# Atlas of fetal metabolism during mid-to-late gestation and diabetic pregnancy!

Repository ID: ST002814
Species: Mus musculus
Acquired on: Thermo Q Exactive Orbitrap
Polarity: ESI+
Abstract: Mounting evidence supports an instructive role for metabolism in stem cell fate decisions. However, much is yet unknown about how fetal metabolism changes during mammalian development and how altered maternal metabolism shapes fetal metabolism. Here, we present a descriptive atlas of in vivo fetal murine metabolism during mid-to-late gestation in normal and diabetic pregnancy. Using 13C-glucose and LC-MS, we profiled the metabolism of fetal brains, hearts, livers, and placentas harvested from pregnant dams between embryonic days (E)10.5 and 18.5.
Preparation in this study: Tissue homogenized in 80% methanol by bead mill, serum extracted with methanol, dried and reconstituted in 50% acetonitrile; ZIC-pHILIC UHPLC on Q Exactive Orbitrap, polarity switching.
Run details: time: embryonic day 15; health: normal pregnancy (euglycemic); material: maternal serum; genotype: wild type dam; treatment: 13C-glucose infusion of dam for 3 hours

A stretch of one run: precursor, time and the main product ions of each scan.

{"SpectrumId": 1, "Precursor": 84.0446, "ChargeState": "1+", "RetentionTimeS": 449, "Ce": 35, "mz": [56.0502, 84.0448], "intensity": [15, 100]}

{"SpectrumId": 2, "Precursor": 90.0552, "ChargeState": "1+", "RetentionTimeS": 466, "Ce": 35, "mz": [64.0256, 72.0814, 90.0552], "intensity": [8, 36, 100]}

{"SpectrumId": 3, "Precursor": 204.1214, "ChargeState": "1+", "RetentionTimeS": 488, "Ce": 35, "mz": [89.0424, 123.0805, 138.0545, 144.0649, 204.1177], "intensity": [65, 53, 100, 63, 79]}

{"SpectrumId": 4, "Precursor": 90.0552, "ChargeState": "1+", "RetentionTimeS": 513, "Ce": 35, "mz": [58.1278, 62.6354, 72.0813, 72.1232], "intensity": [20, 20, 100, 21]}

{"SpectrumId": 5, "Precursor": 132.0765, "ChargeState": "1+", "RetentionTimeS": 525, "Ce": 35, "mz": [86.0604, 86.0967, 90.0552, 132.0761], "intensity": [19, 73, 100, 88]}

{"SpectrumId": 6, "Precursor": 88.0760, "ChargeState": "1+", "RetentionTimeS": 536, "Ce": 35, "mz": [53.6351, 54.4012, 55.1106, 69.0485, 72.0813, 85.3967, 86.5564], "intensity": [17, 18, 18, 19, 100, 20, 20]}

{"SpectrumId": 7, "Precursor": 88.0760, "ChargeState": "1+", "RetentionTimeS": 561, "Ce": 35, "mz": [62.7701, 67.6599, 72.0813], "intensity": [13, 15, 100]}

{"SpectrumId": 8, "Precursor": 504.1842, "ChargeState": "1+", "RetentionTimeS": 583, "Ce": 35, "mz": [212.0944], "intensity": [100]}

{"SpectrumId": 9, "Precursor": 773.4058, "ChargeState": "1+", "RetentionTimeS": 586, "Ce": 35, "mz": [64.0616, 67.9669, 70.0659, 86.0969, 506.2966], "intensity": [54, 50, 87, 100, 82]}

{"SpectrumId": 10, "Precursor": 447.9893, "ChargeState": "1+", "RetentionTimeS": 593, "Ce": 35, "mz": [53.0540, 105.0891, 126.9143, 155.8993, 239.2079, 249.8505], "intensity": [63, 56, 53, 100, 56, 58]}

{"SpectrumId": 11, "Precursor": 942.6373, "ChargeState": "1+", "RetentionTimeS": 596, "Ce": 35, "mz": [70.0657, 84.0450, 84.0813, 86.0969, 101.0714, 110.0714, 120.0809, 129.1027, 138.0550, 185.2119, 324.0213, 424.8015, 440.4086, 831.8680], "intensity": [85, 35, 81, 88, 37, 44, 66, 65, 100, 33, 32, 31, 34, 32]}

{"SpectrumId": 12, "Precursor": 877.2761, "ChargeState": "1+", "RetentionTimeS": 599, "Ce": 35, "mz": [120.0815, 132.0654, 160.0599, 293.0967], "intensity": [3, 9, 100, 34]}

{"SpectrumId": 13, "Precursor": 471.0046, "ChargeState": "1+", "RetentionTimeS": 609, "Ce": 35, "mz": [97.0767, 98.0844, 155.8992, 172.9020, 173.9098, 191.9219, 274.0117, 299.9899, 318.0019, 331.9798, 334.0335, 360.0112, 378.0210, 403.9985], "intensity": [13, 11, 100, 53, 56, 16, 23, 11, 18, 25, 11, 16, 14, 23]}

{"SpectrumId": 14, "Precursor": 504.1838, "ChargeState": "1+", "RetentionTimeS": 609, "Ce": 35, "mz": [212.0944], "intensity": [100]}

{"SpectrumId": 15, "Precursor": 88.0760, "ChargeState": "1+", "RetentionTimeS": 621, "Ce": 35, "mz": [50.6881, 59.1623, 72.0815, 78.1558, 85.0629], "intensity": [26, 30, 100, 30, 35]}

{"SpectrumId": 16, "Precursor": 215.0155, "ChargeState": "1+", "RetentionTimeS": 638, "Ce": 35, "mz": [58.0014, 74.0969, 85.0618, 169.0101, 215.0156], "intensity": [4, 4, 4, 5, 100]}

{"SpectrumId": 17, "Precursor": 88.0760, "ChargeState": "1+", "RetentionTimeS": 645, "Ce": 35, "mz": [55.9994, 58.2761, 72.0815], "intensity": [38, 34, 100]}

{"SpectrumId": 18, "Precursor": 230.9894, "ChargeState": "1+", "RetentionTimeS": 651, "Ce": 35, "mz": [56.8916, 141.0002, 158.0271, 201.7861], "intensity": [43, 100, 65, 48]}

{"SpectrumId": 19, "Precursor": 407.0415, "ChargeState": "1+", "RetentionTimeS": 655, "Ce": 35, "mz": [55.3770, 58.8161, 59.0666, 60.2296, 79.7648, 83.1234, 91.2852, 215.0156], "intensity": [5, 5, 5, 5, 6, 5, 15, 100]}

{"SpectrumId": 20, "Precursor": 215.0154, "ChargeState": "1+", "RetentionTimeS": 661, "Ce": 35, "mz": [63.0056, 72.0812, 74.0967, 215.0157], "intensity": [7, 9, 15, 100]}

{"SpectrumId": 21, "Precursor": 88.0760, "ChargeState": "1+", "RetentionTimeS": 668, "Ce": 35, "mz": [50.8438, 62.1169, 72.0816, 74.2262], "intensity": [48, 57, 100, 51]}

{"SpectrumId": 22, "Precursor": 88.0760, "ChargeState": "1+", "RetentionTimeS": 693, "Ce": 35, "mz": [58.7356, 62.5317, 72.0814, 73.1494, 83.5232], "intensity": [58, 53, 100, 55, 76]}

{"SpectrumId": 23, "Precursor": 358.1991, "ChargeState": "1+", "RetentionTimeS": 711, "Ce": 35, "mz": [212.0944], "intensity": [100]}

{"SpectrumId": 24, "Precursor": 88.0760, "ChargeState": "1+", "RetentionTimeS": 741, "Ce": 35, "mz": [64.0563, 72.0816, 74.0325, 75.9826], "intensity": [23, 100, 27, 32]}

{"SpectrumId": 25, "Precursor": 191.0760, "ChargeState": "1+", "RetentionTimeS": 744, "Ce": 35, "mz": [59.0497, 84.0812, 130.0860, 147.1124, 191.0763], "intensity": [9, 43, 31, 4, 100]}

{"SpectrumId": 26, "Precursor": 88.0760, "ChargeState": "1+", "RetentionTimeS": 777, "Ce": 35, "mz": [53.8575, 64.6192, 71.7772, 72.0814, 77.3554], "intensity": [27, 24, 26, 100, 28]}

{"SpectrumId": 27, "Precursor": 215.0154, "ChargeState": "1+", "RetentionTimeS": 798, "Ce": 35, "mz": [57.2383, 63.0963, 76.6816, 91.2859, 99.7032, 187.6287], "intensity": [60, 70, 75, 100, 75, 79]}

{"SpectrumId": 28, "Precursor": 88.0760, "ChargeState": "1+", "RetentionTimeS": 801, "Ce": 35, "mz": [72.0814], "intensity": [100]}

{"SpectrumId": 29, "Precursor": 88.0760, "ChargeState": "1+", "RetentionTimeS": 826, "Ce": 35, "mz": [55.8227, 65.3960, 66.9194, 68.6578, 70.4457, 70.7124, 72.0815], "intensity": [25, 23, 31, 29, 23, 21, 100]}

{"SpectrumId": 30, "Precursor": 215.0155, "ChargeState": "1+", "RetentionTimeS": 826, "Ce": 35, "mz": [54.3934, 60.4188, 63.5232, 73.3593, 77.3492, 79.0130, 85.6638, 103.8324, 118.7346, 122.1907], "intensity": [66, 86, 100, 89, 82, 76, 87, 81, 95, 82]}
